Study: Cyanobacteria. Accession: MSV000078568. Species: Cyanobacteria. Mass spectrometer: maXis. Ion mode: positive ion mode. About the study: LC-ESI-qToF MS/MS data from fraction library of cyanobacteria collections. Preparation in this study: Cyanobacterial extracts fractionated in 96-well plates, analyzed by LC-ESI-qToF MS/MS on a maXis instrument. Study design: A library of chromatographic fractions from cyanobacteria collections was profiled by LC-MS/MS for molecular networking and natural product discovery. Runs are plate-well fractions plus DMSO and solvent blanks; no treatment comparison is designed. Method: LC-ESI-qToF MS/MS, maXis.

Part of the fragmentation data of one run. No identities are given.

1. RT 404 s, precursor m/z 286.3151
dominant [60-100%]: [97.103, 207.096, 284.329]
major [25-60%]: [92.949, 125.059, 141.018, 142.015, 145.096, 175.029, 185.046, 187.006, 199.148, 200.028, 211.047, 211.126, 216.053, 217.061, 222.906, 242.912, 250.216, 257.197, 266.177, 267.152, 269.225, 284.180, 284.295]

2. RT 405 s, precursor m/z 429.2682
dominant [60-100%]: [369.237]
major [25-60%]: [370.237]
minor [5-25%]: [132.086, 133.101, 133.994, 140.065, 161.134, 164.144, 175.111, 187.158, 193.086, 203.182, 205.087, 216.100, 227.178, 229.199, 236.215, 239.928, 245.123, 259.125, 269.159, 270.143, 300.084, 301.138, 309.245, 310.100, 311.303, 339.162, 341.167, 355.178, 363.152, 367.221, 375.182, 387.248, 427.094, 427.245]

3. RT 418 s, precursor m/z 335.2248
dominant [60-100%]: [234.157]
major [25-60%]: [235.129, 275.159]
minor [5-25%]: [235.161, 236.133, 333.197]
trace [0-5%]: [181.114, 194.127, 223.128, 231.176, 233.151, 247.169, 249.149, 251.168, 263.164, 274.149, 317.207, 318.214]

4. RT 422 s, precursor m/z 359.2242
dominant [60-100%]: [273.145, 359.219]
major [25-60%]: [192.111, 232.140, 233.113]
minor [5-25%]: [93.066, 110.038, 123.121, 126.093, 133.061, 135.136, 173.092, 181.080, 195.096, 213.116, 217.116, 220.936, 224.113, 231.129, 233.150, 234.126, 238.942, 247.126, 256.179, 258.167, 258.225, 261.148, 272.957, 274.151, 275.162, 288.922, 301.212, 313.169, 317.212, 341.197, 357.198]

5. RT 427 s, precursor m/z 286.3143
dominant [60-100%]: [284.330]
major [25-60%]: [116.982, 145.099, 163.108, 174.145, 207.173, 220.934, 223.146, 225.047, 253.042]
minor [5-25%]: [269.299, 284.290]

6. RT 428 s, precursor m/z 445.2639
dominant [60-100%]: [345.202, 369.235, 385.232, 386.248]
major [25-60%]: [245.113, 285.182, 286.175, 317.136, 341.209, 346.208, 349.183, 367.222, 387.238, 400.216, 411.253, 412.266, 428.249, 443.337]
minor [5-25%]: [131.054, 145.106, 165.045, 201.167, 207.096, 220.100, 232.107, 235.137, 246.118, 325.171, 327.184, 336.695, 346.654, 353.207, 383.247, 430.250, 442.423, 443.401]

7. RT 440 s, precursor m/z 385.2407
dominant [60-100%]: [298.189, 385.236]
major [25-60%]: [257.150]
minor [5-25%]: [123.042, 177.087, 178.092, 218.130, 244.142, 258.153, 274.151, 297.180, 299.193, 300.193, 315.193, 383.219]
trace [0-5%]: [137.059, 156.041, 159.076, 187.109, 191.103, 199.145, 204.118, 206.095, 217.118, 232.147, 289.146, 299.273, 309.165, 316.203, 331.180, 367.222]

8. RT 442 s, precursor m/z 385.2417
dominant [60-100%]: [257.150, 298.189]
minor [5-25%]: [177.088, 178.094, 217.119, 218.126, 244.140, 258.155, 297.182, 299.192, 315.191, 339.192]
trace [0-5%]: [181.081, 204.109, 261.145, 340.196, 367.223]

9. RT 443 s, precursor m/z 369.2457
dominant [60-100%]: [367.222]
minor [5-25%]: [155.003, 257.150, 303.156, 304.160, 329.248, 344.187, 358.761]
trace [0-5%]: [105.068, 122.105, 144.079, 148.116, 149.131, 153.015, 155.086, 163.108, 169.009, 172.986, 174.109, 185.135, 219.097, 221.135, 235.063, 243.145, 244.149, 247.131, 250.141, 250.166, 260.129, 263.133, 266.157, 275.168, 283.266, 296.177, 326.684, 351.776]

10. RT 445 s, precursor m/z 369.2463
dominant [60-100%]: [367.224]
minor [5-25%]: [119.915, 210.108, 219.104, 249.184, 259.130, 268.258, 339.183, 364.712]
trace [0-5%]: [106.064, 120.079, 144.086, 147.119, 149.089, 160.109, 178.099, 179.099, 188.814, 196.960, 197.231, 210.137, 211.096, 223.107, 244.086, 249.081, 283.201, 293.139, 303.158, 304.166, 342.048, 344.205, 361.727, 364.108, 365.792, 367.301, 367.375]

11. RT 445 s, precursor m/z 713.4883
dominant [60-100%]: [369.237]
major [25-60%]: [243.129, 348.282]
minor [5-25%]: [105.984, 138.988, 193.080, 217.119, 218.126, 256.884, 260.183, 263.113, 265.128, 268.826, 278.891, 285.172, 297.183, 299.147, 313.171, 339.188, 339.238, 340.202, 349.186, 350.281, 367.224, 368.225, 369.291, 370.241, 378.849, 385.226, 386.236, 421.274, 462.811, 471.268, 481.332, 663.330, 706.930]

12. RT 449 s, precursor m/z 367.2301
dominant [60-100%]: [119.093, 121.097, 159.034, 161.071, 168.100, 173.044, 180.083, 267.194, 287.172, 299.161, 311.082, 316.182, 327.199, 338.122, 352.333, 355.152, 365.169]

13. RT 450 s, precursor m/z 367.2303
dominant [60-100%]: [109.947, 142.089, 289.267, 319.216]
major [25-60%]: [111.112, 112.052, 128.062, 132.049, 173.977, 188.148, 210.109, 237.079, 286.161, 287.311, 288.320, 296.245, 299.161, 301.185, 323.698, 340.281, 351.168, 365.178]

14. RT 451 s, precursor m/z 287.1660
dominant [60-100%]: [95.082, 137.050, 137.108, 156.095, 157.109, 159.113, 165.058, 167.999, 195.942, 199.140, 213.161, 220.940, 238.073, 259.132, 270.248, 285.206]
major [25-60%]: [197.134, 233.072, 265.087, 271.240]

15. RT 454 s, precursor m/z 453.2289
dominant [60-100%]: [407.218]
major [25-60%]: [385.231]
minor [5-25%]: [121.040, 136.070, 151.064, 171.073, 173.891, 178.094, 210.057, 211.104, 213.120, 214.048, 218.132, 219.098, 223.110, 233.111, 247.124, 248.089, 258.155, 259.133, 299.157, 338.242, 361.168, 365.028, 367.221, 377.228, 387.252, 407.855, 408.219, 433.174, 451.328]

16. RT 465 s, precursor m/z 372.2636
dominant [60-100%]: [110.134, 112.117, 133.099, 180.071, 203.080, 205.082, 206.109, 210.103, 214.922, 234.923, 252.134, 261.148, 286.165, 334.180, 341.217, 356.853, 369.230, 370.243]
major [25-60%]: [164.971, 179.076, 257.120, 274.099, 282.266]

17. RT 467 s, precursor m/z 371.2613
dominant [60-100%]: [369.237]
minor [5-25%]: [89.984, 127.070, 137.020, 161.063, 178.092, 191.094, 201.102, 201.947, 207.090, 227.139, 250.944, 262.152, 263.168, 271.184, 289.186, 298.311, 301.185, 303.084, 309.210, 312.266, 317.163, 325.214, 332.222, 333.715, 340.206, 341.210, 346.199, 369.288]

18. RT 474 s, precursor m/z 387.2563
dominant [60-100%]: [258.156]
major [25-60%]: [217.119, 221.113, 299.159, 385.231]
minor [5-25%]: [142.034, 169.077, 177.086, 179.064, 179.100, 181.082, 189.091, 189.126, 191.103, 207.095, 218.123, 219.103, 220.143, 222.111, 229.090, 247.136, 257.152, 259.129, 259.163, 260.167, 261.196, 275.158, 287.159, 289.174, 290.156, 298.154, 300.162, 301.167, 319.215, 339.192, 369.240]

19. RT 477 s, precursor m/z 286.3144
dominant [60-100%]: [141.068, 284.325]
major [25-60%]: [95.084, 145.068, 145.101, 163.110, 168.107, 176.108, 220.922, 235.097, 244.136, 247.005, 248.290, 262.094, 268.304, 284.194, 284.238, 284.289]

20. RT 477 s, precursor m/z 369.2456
dominant [60-100%]: [367.222]
major [25-60%]: [97.097, 137.094, 195.113, 215.109, 317.216, 344.242]
minor [5-25%]: [117.068, 181.095, 219.137, 257.166, 289.199, 304.125]

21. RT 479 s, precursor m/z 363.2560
dominant [60-100%]: [234.157, 275.160]
minor [5-25%]: [128.072, 135.077, 138.065, 146.148, 147.076, 159.078, 166.101, 180.108, 186.888, 205.056, 219.142, 233.145, 235.130, 235.159, 247.162, 249.137, 257.148, 263.159, 276.160, 303.164, 320.187, 331.130, 345.237, 361.125]
trace [0-5%]: [133.062, 163.110, 201.122, 251.151, 262.189, 274.209, 307.113, 307.183, 319.240, 361.240]

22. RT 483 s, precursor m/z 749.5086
dominant [60-100%]: [387.248]
minor [5-25%]: [217.121, 218.125, 235.130, 247.130, 250.117, 299.160, 369.239, 385.232, 388.252]
trace [0-5%]: [177.087, 178.091, 219.129, 259.128, 260.131, 263.126, 316.158, 386.236, 387.107, 389.261, 545.200]

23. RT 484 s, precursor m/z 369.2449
dominant [60-100%]: [367.223]
major [25-60%]: [134.065, 147.112, 223.069, 269.149, 280.773, 307.204, 325.214, 367.260]
minor [5-25%]: [134.106, 143.084, 165.017, 172.121, 177.089, 187.150, 213.120, 215.062, 225.160, 226.935, 227.136, 241.198, 245.017, 273.161, 284.161, 289.209, 297.193, 301.181, 306.200, 308.175, 310.310, 313.178, 331.257, 344.198, 349.260, 353.242, 359.259]

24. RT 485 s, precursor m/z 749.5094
dominant [60-100%]: [387.249]
major [25-60%]: [259.129]
minor [5-25%]: [218.125, 247.126, 260.132, 369.238, 385.233, 388.252]
trace [0-5%]: [177.088, 207.094, 217.118, 219.100, 233.115, 386.236]

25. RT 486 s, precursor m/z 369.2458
dominant [60-100%]: [129.072, 131.083, 145.105, 173.127, 185.127, 267.207, 278.217, 286.696, 296.796, 301.167, 307.256, 331.928, 367.226]
major [25-60%]: [147.081, 158.925, 183.114, 199.108, 202.111, 245.191, 262.787, 263.090, 279.207, 325.307, 326.888, 359.278]

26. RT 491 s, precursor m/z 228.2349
dominant [60-100%]: [212.141]
major [25-60%]: [131.001, 151.010, 176.121, 190.162, 204.142, 211.125]
minor [5-25%]: [137.131, 147.117, 149.132, 151.032, 163.965, 184.096, 184.969, 194.121, 198.113, 203.133, 210.214, 217.007, 218.173, 221.149, 225.050]

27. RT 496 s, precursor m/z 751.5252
dominant [60-100%]: [387.248]
major [25-60%]: [179.066, 388.251]
minor [5-25%]: [127.146, 156.100, 175.068, 177.085, 178.059, 178.094, 181.076, 203.173, 219.092, 243.129, 259.128, 260.090, 280.889, 300.128, 317.241, 363.090, 370.246, 373.818, 385.225, 387.859, 388.217, 389.250, 391.277, 413.173, 421.276, 465.220, 577.395, 647.310, 716.450]
trace [0-5%]: [121.023, 180.073, 275.131, 317.138]

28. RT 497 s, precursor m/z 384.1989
dominant [60-100%]: [179.066]
minor [5-25%]: [118.033, 135.074, 150.065, 161.096, 173.135, 174.095, 178.086, 178.106, 180.075, 202.105, 205.124, 217.122, 219.096, 237.075, 247.133, 253.162, 257.145, 258.158, 259.131, 260.832, 272.067, 280.046, 285.214, 291.196, 299.159, 305.152, 324.901, 328.232, 337.060, 339.223, 367.763, 369.230, 378.048, 382.192, 382.239]

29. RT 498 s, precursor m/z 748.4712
dominant [60-100%]: [387.248]
major [25-60%]: [179.066, 384.191]
minor [5-25%]: [146.929, 171.041, 180.076, 217.128, 218.127, 219.100, 258.158, 259.128, 273.064, 273.148, 369.236, 370.241, 380.141, 385.200, 385.220, 386.238, 388.254, 389.255, 440.295, 465.315, 500.799, 668.723, 679.586]
trace [0-5%]: [226.953, 235.136, 339.286, 360.210, 397.245, 403.204, 466.530, 605.316, 630.933, 703.959]

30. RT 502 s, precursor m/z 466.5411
dominant [60-100%]: [135.055, 169.027, 207.098, 213.087, 226.950, 272.174, 340.056, 357.179, 372.211, 385.803, 388.257, 446.160, 448.316, 454.757]
major [25-60%]: [330.006]

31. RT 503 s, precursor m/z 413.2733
dominant [60-100%]: [243.132, 284.174]
major [25-60%]: [301.175, 325.176]
minor [5-25%]: [110.034, 135.053, 143.087, 153.052, 163.075, 167.064, 179.121, 203.104, 207.107, 230.130, 234.122, 244.138, 246.915, 261.147, 268.757, 275.125, 283.177, 285.175, 286.174, 295.175, 299.159, 301.257, 309.220, 314.176, 326.176, 332.773, 367.202, 383.664, 395.251, 395.354, 396.257, 411.249]

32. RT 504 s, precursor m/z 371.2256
dominant [60-100%]: [369.241]
major [25-60%]: [369.296]
minor [5-25%]: [134.998, 135.116, 151.137, 159.114, 177.094, 191.182, 203.148, 209.126, 213.129, 219.092, 220.931, 244.208, 245.188, 247.168, 267.099, 277.212, 279.267, 291.203, 307.298, 309.220, 313.178, 324.117, 328.229, 330.197, 333.955, 335.297, 336.765, 343.021, 354.312, 366.229, 368.351, 368.386, 369.197]

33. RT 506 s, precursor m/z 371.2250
dominant [60-100%]: [369.238]
major [25-60%]: [174.135, 184.113, 191.865, 369.301]
minor [5-25%]: [117.068, 133.099, 137.094, 155.082, 161.093, 213.129, 216.899, 223.179, 231.107, 231.167, 277.224, 304.152, 317.294, 318.139, 327.231, 353.353, 369.165, 369.349]

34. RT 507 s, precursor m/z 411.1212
dominant [60-100%]: [244.141]
major [25-60%]: [119.080, 203.101, 261.145, 263.162, 273.148, 301.176, 325.177]
minor [5-25%]: [95.084, 97.062, 121.102, 135.116, 145.099, 151.110, 159.076, 168.108, 170.941, 179.065, 181.170, 203.148, 204.114, 207.101, 213.117, 221.156, 231.137, 243.130, 245.144, 274.146, 284.176, 284.249, 286.212, 313.206, 326.220, 371.245, 395.262, 406.972]

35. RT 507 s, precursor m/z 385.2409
dominant [60-100%]: [153.074, 174.059, 175.113, 177.091, 179.067, 207.151, 219.098, 220.143, 221.126, 249.141, 252.915, 259.130, 261.144, 265.135, 312.321, 315.044, 325.203, 383.112, 383.215]
major [25-60%]: [100.079, 111.089, 137.136, 158.966, 167.069, 181.165, 199.148, 206.921, 220.108, 231.121, 253.150, 299.188, 318.977, 329.259, 343.280, 357.206, 369.242]

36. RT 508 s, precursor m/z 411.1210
dominant [60-100%]: [170.938, 244.141, 263.160, 285.143]
major [25-60%]: [163.145, 172.938, 181.160, 203.103, 203.139, 273.147, 395.254]
minor [5-25%]: [96.094, 97.065, 107.084, 123.115, 182.161, 187.118, 195.116, 204.111, 204.143, 207.110, 215.099, 221.153, 229.790, 239.087, 243.130, 259.132, 261.147, 264.164, 275.152, 282.125, 286.963, 325.175, 331.283, 334.388, 396.260]

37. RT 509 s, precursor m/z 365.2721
dominant [60-100%]: [263.160]
major [25-60%]: [222.157, 347.251]
minor [5-25%]: [106.042, 110.035, 121.095, 125.132, 148.082, 149.091, 165.090, 166.090, 193.119, 194.094, 195.124, 206.152, 221.140, 223.160, 224.157, 226.952, 234.156, 237.147, 239.163, 251.162, 253.077, 264.161, 279.240, 286.305, 291.192, 291.238, 305.696, 321.214, 324.059, 335.907, 343.228, 348.258, 363.242]

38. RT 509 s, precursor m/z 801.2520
dominant [60-100%]: [411.113, 413.112]
major [25-60%]: [412.118]
minor [5-25%]: [170.941, 285.145, 413.264, 414.114]
trace [0-5%]: [163.148, 172.939, 263.158, 414.272]

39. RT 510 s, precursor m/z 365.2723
dominant [60-100%]: [263.160]
minor [5-25%]: [149.092, 193.120, 222.158, 237.144, 251.157, 264.164, 347.254, 348.257]
trace [0-5%]: [110.030, 137.057, 221.151, 233.220, 262.153, 265.174, 291.191, 331.252, 363.252]

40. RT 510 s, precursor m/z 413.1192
dominant [60-100%]: [411.113]
major [25-60%]: [285.143]
minor [5-25%]: [163.146, 170.937, 172.937, 181.153, 203.100, 204.118, 214.129, 244.144, 257.145, 263.161, 274.145, 284.147, 286.150, 325.179, 371.150, 395.097, 395.244, 411.249]
trace [0-5%]: [141.994, 152.139, 167.064, 202.097, 204.142, 241.144, 245.116, 261.155, 264.161, 303.157, 320.703, 326.173, 351.082, 355.265, 370.214, 410.403]
